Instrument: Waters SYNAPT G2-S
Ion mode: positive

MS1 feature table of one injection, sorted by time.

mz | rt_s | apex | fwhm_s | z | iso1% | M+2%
134.964 | 766 | 1.5e2 | 57 | - | - | -
300.164 | 766 | 1.4e2 | 36 | - | - | -
250.868 | 766 | 1.0e2 | 21 | - | - | -
273.163 | 769 | 4.7e2 | 22 | - | - | -
273.095 | 769 | 3.7e2 | 58 | - | - | -
343.294 | 769 | 2.4e2 | 60 | - | - | -
352.894 | 769 | 1.8e2 | 15 | - | - | -
167.078 | 769 | 1.6e2 | 41 | - | - | -
235.129 | 772 | 4.1e2 | 66 | - | - | -
337.105 | 772 | 2.5e2 | 43 | - | - | -
157.081 | 772 | 2.4e2 | 9 | - | - | -
265.251 | 772 | 2.3e2 | 17 | - | - | -
245.136 | 772 | 2.1e2 | 28 | - | - | -
233.079 | 772 | 1.8e2 | 40 | - | - | -
114.893 | 772 | 1.7e2 | 40 | - | - | -
377.121 | 772 | 1.6e2 | 50 | - | - | -
237.108 | 772 | 1.6e2 | 33 | - | - | -
136.087 | 772 | 1.4e2 | 40 | - | - | -
224.028 | 772 | 1.4e2 | 32 | - | - | -
118.065 | 772 | 1.3e2 | 76 | - | - | -
232.896 | 773 | 3.9e2 | 48 | - | - | -
271.152 | 773 | 3.4e2 | 83 | - | - | -
360.244 | 773 | 2.7e2 | 48 | - | - | -
685.429 | 773 | 2.7e2 | 12 | - | - | -
123.056 | 773 | 2.5e2 | 62 | - | - | -
294.938 | 773 | 1.5e2 | 10 | - | - | -
176.118 | 773 | 1.4e2 | 38 | - | - | -
209.153 | 776 | 1.1e3 | 258 | - | - | -
156.077 | 776 | 1.1e3 | 66 | - | - | -
223.206 | 776 | 6.0e2 | 57 | - | - | -
230.246 | 776 | 3.4e2 | 17 | - | - | -
326.378 | 776 | 1.7e2 | 18 | - | - | -
139.122 | 776 | 1.6e2 | 20 | - | - | -
315.177 | 779 | 3.4e2 | 30 | - | - | -
361.152 | 779 | 1.3e2 | 28 | - | - | -
279.094 | 781 | 4.1e2 | 20 | - | - | -
243.120 | 781 | 2.7e2 | 61 | - | - | -
229.084 | 781 | 2.3e2 | 36 | - | - | -
231.140 | 781 | 1.9e2 | 36 | - | - | -
132.062 | 786 | 4.6e2 | 72 | - | - | -
110.071 | 786 | 3.2e2 | 27 | - | - | -
341.265 | 786 | 2.4e2 | 22 | - | - | -
215.089 | 786 | 2.2e2 | 44 | - | - | -
347.181 | 786 | 2.0e2 | 72 | - | - | -
123.941 | 786 | 1.7e2 | 35 | - | - | -
384.844 | 786 | 1.6e2 | 40 | - | - | -
102.128 | 789 | 7.3e2 | 22 | - | - | -
245.115 | 789 | 7.1e2 | 102 | - | - | -
368.871 | 789 | 3.9e2 | 29 | - | - | -
247.118 | 789 | 3.8e2 | 19 | - | - | -
165.112 | 789 | 3.6e2 | 30 | - | - | -
311.254 | 789 | 2.6e2 | 40 | - | - | -
323.125 | 789 | 1.9e2 | 21 | - | - | -
315.135 | 789 | 1.6e2 | 35 | - | - | -
430.914 | 794 | 1.4e3 | 20 | - | - | -
446.886 | 794 | 1.3e3 | 20 | - | - | -
258.899 | 794 | 9.8e2 | 20 | - | - | -
122.924 | 794 | 8.1e2 | 20 | - | - | -
106.951 | 794 | 7.2e2 | 22 | - | - | -
310.912 | 794 | 5.8e2 | 20 | - | - | -
462.859 | 794 | 4.9e2 | 16 | - | - | -
238.225 | 794 | 3.3e2 | 33 | - | - | -
530.847 | 794 | 3.1e2 | 19 | - | - | -
352.896 | 794 | 2.9e2 | 28 | - | - | -
236.171 | 794 | 2.5e2 | 23 | - | - | -
107.967 | 794 | 2.3e2 | 12 | - | - | -
666.816 | 794 | 2.0e2 | 19 | - | - | -
218.107 | 794 | 2.0e2 | 27 | - | - | -
572.835 | 794 | 1.9e2 | 16 | - | - | -
612.177 | 794 | 1.6e2 | 20 | - | - | -
144.982 | 798 | 1.0e3 | 28 | - | - | -
105.954 | 798 | 9.1e2 | 28 | - | - | -
128.143 | 798 | 9.1e2 | 20 | - | - | -
786.822 | 798 | 8.9e2 | 12 | - | - | -
209.190 | 798 | 8.0e2 | 74 | - | - | -
194.117 | 798 | 6.8e2 | 20 | - | - | -
566.889 | 798 | 6.7e2 | 15 | - | - | -
174.938 | 798 | 6.4e2 | 20 | - | - | -
146.981 | 798 | 5.7e2 | 23 | - | - | -
245.105 | 798 | 4.7e2 | 48 | - | - | -
108.081 | 798 | 3.8e2 | 31 | - | - | -
219.138 | 798 | 2.8e2 | 46 | - | - | -
163.096 | 798 | 2.6e2 | 28 | - | - | -
140.069 | 801 | 1.3e3 | 20 | - | - | -
227.125 | 801 | 2.4e2 | 28 | - | - | -
139.915 | 801 | 1.9e2 | 38 | - | - | -
143.959 | 806 | 1.1e3 | 13 | - | - | -
138.972 | 806 | 1.1e3 | 13 | - | - | -
102.954 | 806 | 1.1e3 | 13 | - | - | -
133.064 | 806 | 9.9e2 | 24 | - | - | -
138.980 | 806 | 4.2e2 | 16 | - | - | -
145.955 | 806 | 3.9e2 | 28 | - | - | -
123.042 | 806 | 2.8e2 | 24 | - | - | -
149.083 | 806 | 1.9e2 | 31 | - | - | -
291.156 | 806 | 1.4e2 | 64 | - | - | -
184.885 | 809 | 1.0e3 | 21 | - | - | -
110.009 | 809 | 8.1e2 | 28 | - | - | -
241.883 | 809 | 6.9e2 | 12 | - | - | -
156.890 | 809 | 6.9e2 | 12 | - | - | -
197.917 | 809 | 5.4e2 | 28 | - | - | -
109.959 | 809 | 3.9e2 | 20 | - | - | -
242.887 | 809 | 3.9e2 | 16 | - | - | -
143.054 | 809 | 3.7e2 | 36 | - | - | -
183.962 | 809 | 3.3e2 | 31 | - | - | -
153.949 | 809 | 2.6e2 | 20 | - | - | -
152.935 | 809 | 2.6e2 | 21 | - | - | -
123.955 | 809 | 2.5e2 | 36 | - | - | -
149.953 | 814 | 6.6e2 | 31 | - | - | -
213.888 | 814 | 6.6e2 | 23 | - | - | -
115.978 | 814 | 5.0e2 | 31 | - | - | -
139.964 | 814 | 4.8e2 | 48 | - | - | -
118.065 | 814 | 4.5e2 | 28 | - | - | -
151.949 | 814 | 4.5e2 | 23 | - | - | -
244.916 | 814 | 3.9e2 | 35 | - | - | -
107.960 | 814 | 3.7e2 | 23 | - | - | -
131.984 | 814 | 3.1e2 | 39 | - | - | -
113.985 | 814 | 2.8e2 | 23 | - | - | -
168.959 | 814 | 2.6e2 | 36 | - | - | -
170.954 | 814 | 2.2e2 | 20 | - | - | -
114.980 | 814 | 2.0e2 | 39 | - | - | -
230.890 | 817 | 1.1e3 | 36 | - | - | -
127.979 | 817 | 6.1e2 | 44 | - | - | -
131.973 | 817 | 2.8e2 | 20 | - | - | -
155.986 | 817 | 2.6e2 | 44 | - | - | -
111.968 | 825 | 1.1e3 | 39 | - | - | -
136.462 | 825 | 5.9e2 | 24 | - | - | -
145.977 | 825 | 5.7e2 | 67 | - | - | -
193.946 | 825 | 4.1e2 | 35 | - | - | -
102.013 | 825 | 3.8e2 | 52 | - | - | -
110.962 | 825 | 3.8e2 | 44 | - | - | -
134.942 | 825 | 2.2e2 | 62 | - | - | -
251.908 | 825 | 1.7e2 | 20 | - | - | -
128.971 | 825 | 1.6e2 | 43 | - | - | -
276.883 | 829 | 1.4e3 | 60 | - | - | -
262.857 | 829 | 1.0e3 | 39 | - | - | -
138.959 | 829 | 9.3e2 | 36 | - | - | -
247.892 | 829 | 8.9e2 | 36 | - | - | -
210.938 | 829 | 6.2e2 | 56 | - | - | -
183.957 | 829 | 6.2e2 | 33 | - | - | -
112.979 | 829 | 6.1e2 | 44 | - | - | -
155.961 | 829 | 5.3e2 | 44 | - | - | -
277.890 | 829 | 4.6e2 | 51 | - | - | -
145.930 | 829 | 4.5e2 | 20 | - | - | -
258.885 | 829 | 4.2e2 | 48 | - | - | -
193.930 | 829 | 4.0e2 | 28 | - | - | -
260.888 | 829 | 2.4e2 | 36 | - | - | -
192.929 | 829 | 2.3e2 | 33 | - | - | -
157.897 | 829 | 2.2e2 | 36 | - | - | -
210.407 | 829 | 1.6e2 | 23 | - | - | -
275.888 | 834 | 1.1e3 | 31 | - | - | -
322.888 | 834 | 1.0e3 | 51 | - | - | -
135.992 | 834 | 8.0e2 | 39 | - | - | -
307.861 | 834 | 7.1e2 | 51 | - | - | -
191.983 | 834 | 6.8e2 | 39 | - | - | -
149.957 | 834 | 6.0e2 | 23 | - | - | -
303.883 | 834 | 5.0e2 | 43 | - | - | -
156.957 | 834 | 4.2e2 | 43 | - | - | -
156.993 | 834 | 4.1e2 | 31 | - | - | -
192.933 | 834 | 3.8e2 | 43 | - | - | -
114.936 | 834 | 3.5e2 | 41 | - | - | -
190.954 | 834 | 3.4e2 | 24 | - | - | -
189.946 | 834 | 2.7e2 | 16 | - | - | -
117.952 | 834 | 1.6e2 | 33 | - | - | -
234.863 | 837 | 6.3e2 | 39 | - | - | -
294.894 | 837 | 3.4e2 | 44 | - | - | -
217.859 | 837 | 3.3e2 | 33 | - | - | -
131.986 | 837 | 3.3e2 | 31 | - | - | -
244.920 | 837 | 3.1e2 | 28 | - | - | -
143.040 | 837 | 2.5e2 | 41 | - | - | -
347.816 | 837 | 2.5e2 | 20 | - | - | -
263.870 | 837 | 2.4e2 | 56 | - | - | -
335.866 | 837 | 2.0e2 | 31 | - | - | -
160.964 | 842 | 1.1e3 | 48 | - | - | -
392.815 | 842 | 7.7e2 | 56 | - | - | -
197.907 | 842 | 4.3e2 | 24 | - | - | -
185.893 | 842 | 3.5e2 | 44 | - | - | -
172.861 | 842 | 3.0e2 | 39 | - | - | -
246.892 | 842 | 2.7e2 | 20 | - | - | -
187.406 | 842 | 2.1e2 | 20 | - | - | -
171.420 | 842 | 1.7e2 | 20 | - | - | -
205.025 | 842 | 1.3e2 | 36 | - | - | -
269.908 | 845 | 8.6e2 | 28 | - | - | -
261.920 | 845 | 3.9e2 | 36 | - | - | -
168.917 | 845 | 3.1e2 | 20 | - | - | -
210.928 | 845 | 2.3e2 | 36 | - | - | -
295.837 | 845 | 1.6e2 | 21 | - | - | -
130.943 | 845 | 1.5e2 | 28 | - | - | -
302.888 | 845 | 1.5e2 | 33 | - | - | -
301.073 | 850 | 3.1e2 | 28 | - | - | -
280.097 | 850 | 2.7e2 | 64 | - | - | -
156.964 | 850 | 2.3e2 | 16 | - | - | -
261.905 | 850 | 1.2e2 | 20 | - | - | -
157.961 | 853 | 6.8e2 | 64 | - | - | -
385.838 | 853 | 5.8e2 | 44 | - | - | -
199.180 | 853 | 3.5e2 | 83 | - | - | -
178.910 | 853 | 1.8e2 | 33 | - | - | -
337.864 | 853 | 1.8e2 | 36 | - | - | -
193.952 | 853 | 1.5e2 | 39 | - | - | -
196.912 | 857 | 8.1e2 | 72 | - | - | -
153.065 | 857 | 3.8e2 | 51 | - | - | -
